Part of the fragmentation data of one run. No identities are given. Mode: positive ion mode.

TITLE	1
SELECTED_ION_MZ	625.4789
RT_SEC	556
ProductMz    height
-------------------------
625.4817     100
622.0322     60
623.0355     23
261.1448     21
540.0122     13
332.2244     9
233.1487     8
623.4539     8
347.2205     8
364.2268     8
539.9750     7
275.1527     7
623.5379     6
237.1098     6
259.2048     5
195.0895     5
189.1257     5
247.1292     4

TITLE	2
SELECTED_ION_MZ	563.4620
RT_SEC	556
ProductMz    height
-------------------------
563.4584     100
307.2199     57
561.4625     52
560.4653     14
226.9510     10
561.5780     8
262.2451     8
561.3327     7
107.0823     7
305.2508     6
308.2289     6
325.2198     6
231.1018     6
226.2363     6
252.0943     5
233.1623     5
257.1769     5
158.9263     5

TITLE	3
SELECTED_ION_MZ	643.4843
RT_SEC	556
ProductMz    height
-------------------------
643.4909     100
164.9183     35
641.4739     28
209.1141     12
594.4278     11
347.2155     11
363.2546     11
287.1953     9
142.9405     9
232.8990     9
594.4551     8
578.5133     8
400.2355     8
612.4718     8
414.2531     7
363.2085     7
273.1855     6
384.2497     5

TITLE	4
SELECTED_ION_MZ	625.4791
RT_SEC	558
ProductMz    height
-------------------------
625.4784     100
622.0308     42
261.1443     27
623.4614     13
540.0023     11
332.2339     10
233.1506     8
623.4217     7
623.0267     7
165.0906     7
347.2136     5
262.1514     5
275.1550     4
477.9863     4
331.2175     4
195.0976     4
333.2298     4
622.9656     4

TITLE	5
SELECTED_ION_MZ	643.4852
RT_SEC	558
ProductMz    height
-------------------------
641.5252     100
164.9212     50
641.4343     37
232.9097     23
347.2151     16
363.2495     14
347.2467     13
361.2511     13
578.5127     10
331.2287     10
370.2169     10
400.2492     9
243.2127     8
378.2577     8
261.1544     8
223.1286     8
287.2094     8
594.4194     8

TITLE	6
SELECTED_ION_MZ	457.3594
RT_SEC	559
ProductMz    height
-------------------------
457.3575     100
189.0172     7
413.2474     6
178.1227     6
283.1565     5
165.0888     5
301.1374     5
302.1363     5
235.1314     5

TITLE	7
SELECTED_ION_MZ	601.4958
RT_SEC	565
ProductMz    height
-------------------------
235.1682     100
601.4997     85
236.1702     17
161.1314     13
599.4691     11
205.1642     6
599.5665     5
262.1878     5
191.1430     5
126.1255     4

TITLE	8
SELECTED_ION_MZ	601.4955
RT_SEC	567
ProductMz    height
-------------------------
601.4980     100
235.1681     79
599.4899     21
599.4454     12
161.1268     10
599.3954     9
177.1266     8
158.9673     7
333.1657     6
278.2799     6
137.0880     5
260.1626     5
142.9444     5
191.1333     5
126.1218     5
598.5195     5
136.1119     4
226.1033     4

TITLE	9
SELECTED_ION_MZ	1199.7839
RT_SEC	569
ProductMz    height
-------------------------
1199.7787    100
1197.7822    6
1197.7118    5
362.9283     2
1197.6222    1
431.8414     1
838.6238     1
1198.0214    1

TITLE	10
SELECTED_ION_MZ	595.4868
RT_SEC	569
ProductMz    height
-------------------------
595.4891     100
164.9238     17
592.4631     11
309.2343     11
593.4634     10
593.5771     9
181.1281     7
592.5135     7
593.4242     7
593.5123     7
135.1232     7
235.1834     7
201.1657     6
235.1165     6
155.0777     6
187.1479     6
266.9711     6
284.2538     6

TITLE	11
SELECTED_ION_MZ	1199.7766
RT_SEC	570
ProductMz    height
-------------------------
1199.7775    100
1197.7382    3
725.5334     3
1197.6627    2
191.1377     2
362.9371     2
352.9044     2

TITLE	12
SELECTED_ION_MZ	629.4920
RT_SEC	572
ProductMz    height
-------------------------
627.4910     100
560.4986     45
562.5097     37
626.4888     21
563.5034     20
561.5072     20
597.4626     18
611.5382     17
327.2273     15
599.4957     13
627.4042     12
226.9464     12
387.2978     12
569.4999     10
541.5226     10
598.4669     9
612.5239     9
627.5645     9

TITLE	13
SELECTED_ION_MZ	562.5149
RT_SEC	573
ProductMz    height
-------------------------
562.5112     100
560.4935     12
489.5223     6
559.5858     5
488.5224     5
491.5350     4
559.5018     4
193.1613     3
292.2950     2
489.4892     2
544.4812     2
264.2594     2
490.5304     2
280.3021     2
262.2188     2
119.0739     2
379.1687     2
559.3198     2

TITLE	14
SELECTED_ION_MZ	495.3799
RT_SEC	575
ProductMz    height
-------------------------
495.3754     100
187.0386     8
427.3575     8
158.9661     6
493.3448     6
154.1295     6
325.8036     5

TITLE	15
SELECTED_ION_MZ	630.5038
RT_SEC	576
ProductMz    height
-------------------------
562.5152     100
563.5214     26
628.5099     11
627.4796     10
563.4355     7
495.3802     7
564.5251     5
560.5043     4
427.3386     4
564.4925     4

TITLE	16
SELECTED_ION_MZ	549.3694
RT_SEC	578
ProductMz    height
-------------------------
264.2606     100
547.4574     78
278.2843     68
549.3733     63
266.2889     47
296.2864     46
171.1215     45
139.1183     41
201.1593     40
211.1454     38
147.1191     37
183.1131     34
177.1561     34
413.2651     34
175.1461     33
309.2634     32
213.1203     32
185.1177     30

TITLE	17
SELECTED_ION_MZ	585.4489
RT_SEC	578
ProductMz    height
-------------------------
585.4475     100
583.4835     8
301.2015     4
109.1057     4
566.5504     4
205.1603     4
134.9699     4
135.1205     4
163.0907     4
158.9633     4
529.4036     4
331.2169     4
137.0484     4
234.1924     3
529.3708     3
331.1838     3
105.0574     3
583.5952     3

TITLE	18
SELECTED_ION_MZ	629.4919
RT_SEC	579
ProductMz    height
-------------------------
629.4905     100
562.5145     64
627.4777     57
563.5187     20
292.2998     19
278.2873     11
217.1535     11
597.4507     10
333.2984     9
627.5641     9
598.4494     8
599.4274     8
293.3028     8
280.2886     8
626.4395     8
562.4031     7
560.4913     7
496.3675     7

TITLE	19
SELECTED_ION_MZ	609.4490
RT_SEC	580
ProductMz    height
-------------------------
341.2087     100
609.4532     42
287.1957     21
164.9177     19
541.4141     18
342.2056     16
607.4700     15
142.9344     14
291.2278     13
343.2123     13
288.1992     11
606.5424     10
606.4861     9
327.2363     9
331.2131     8
135.0001     8
607.4205     7
299.1559     6

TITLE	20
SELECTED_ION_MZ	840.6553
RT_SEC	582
ProductMz    height
-------------------------
840.6506     100
485.3163     11
226.9470     10
329.2426     10
146.9858     10
837.5940     9
838.6337     8
184.0755     7
703.5181     7
329.2188     7
158.9656     6
330.2509     6
703.4706     6
838.5120     6
838.5934     5
701.5168     5
705.5014     5
337.2806     4

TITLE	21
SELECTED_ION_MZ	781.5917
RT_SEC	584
ProductMz    height
-------------------------
781.5955     100
331.2228     36
184.0754     27
389.2630     23
146.9818     17
332.2290     14
779.6354     14
499.3709     13
779.5618     11
375.2460     8
497.3627     7
721.4671     7
488.3452     6
599.4828     6
488.3120     6
390.2513     6
577.5048     6
164.9901     6

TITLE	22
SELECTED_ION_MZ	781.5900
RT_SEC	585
ProductMz    height
-------------------------
781.5923     100
331.2220     41
389.2599     28
375.2479     18
332.2281     16
146.9816     15
779.5453     13
226.9528     10
499.3469     10
597.4962     10
184.0739     9
721.4751     9
390.2607     8
303.2315     8
375.2200     7
158.9683     7
376.2568     7
390.2313     7

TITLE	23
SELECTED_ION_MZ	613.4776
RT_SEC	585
ProductMz    height
-------------------------
613.4832     100
611.5117     48
355.0627     45
357.0495     37
239.0962     35
331.2211     34
356.0729     32
299.0574     30
240.0975     28
284.9823     27
300.0596     23
167.0531     21
287.0193     20
418.9903     19
303.0165     18
327.2249     18
304.0176     17
227.0216     15

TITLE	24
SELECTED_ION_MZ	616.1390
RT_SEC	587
ProductMz    height
-------------------------
613.4785     100
614.4717     46
613.4083     18
613.5549     17
331.2235     13
333.2204     13
264.2671     12
286.9865     12
614.3557     12
413.2577     11
285.0072     11
243.0931     11
356.0649     11
286.9677     11
300.0474     10
358.0681     10
357.0291     9
421.9677     9

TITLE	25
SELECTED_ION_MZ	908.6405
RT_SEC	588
ProductMz    height
-------------------------
840.6505     100
841.6475     30
226.9535     19
701.5180     16
842.6542     12
158.9618     10
905.6705     7
413.2628     7
430.9133     7
362.9176     7
843.6513     6
771.4103     6
906.7208     6
908.6273     6
648.4388     6
461.2896     5
853.6600     5
906.6707     5

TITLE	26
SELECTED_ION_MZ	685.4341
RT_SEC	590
ProductMz    height
-------------------------
685.4344     100

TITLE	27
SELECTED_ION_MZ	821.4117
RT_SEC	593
ProductMz    height
-------------------------
685.4296     100
686.4399     29
686.3909     15
158.9677     14
226.9525     9
687.4355     8
685.2941     8
751.5635     7
688.4351     6
158.1860     5
752.5560     5
287.1934     4
752.6007     4
819.6073     4
205.0820     4

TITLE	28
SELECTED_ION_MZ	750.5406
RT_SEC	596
ProductMz    height
-------------------------
703.5262     100
704.5334     43
685.4402     35
685.4117     35
681.5298     28
329.2436     24
686.4332     17
419.2512     15
705.5264     13
704.4189     8
682.5033     8
617.5223     8
682.5547     8
746.5963     7
681.4693     7
555.4324     7
747.6009     7
615.5303     6

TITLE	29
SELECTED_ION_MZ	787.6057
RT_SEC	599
ProductMz    height
-------------------------
187.0354     100
184.0723     64
787.5981     26
785.6132     13
188.0405     11
205.0421     6
784.6203     5
623.5189     4
783.6076     4
124.0855     4

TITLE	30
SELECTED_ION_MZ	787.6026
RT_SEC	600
ProductMz    height
-------------------------
187.0362     100
184.0739     72
787.5959     18
184.0416     14
784.6282     7
785.6284     7
188.0388     7
785.6754     7
185.0779     6
624.5569     6
623.5541     6

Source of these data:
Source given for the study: animalia
Mass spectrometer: maXis
Preparation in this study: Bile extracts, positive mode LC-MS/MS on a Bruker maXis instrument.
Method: positive mode LC-MS/MS, maXis
Material: bile
Study: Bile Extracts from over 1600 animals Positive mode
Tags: Bile Acids, Animals, Bile Salts
Accession: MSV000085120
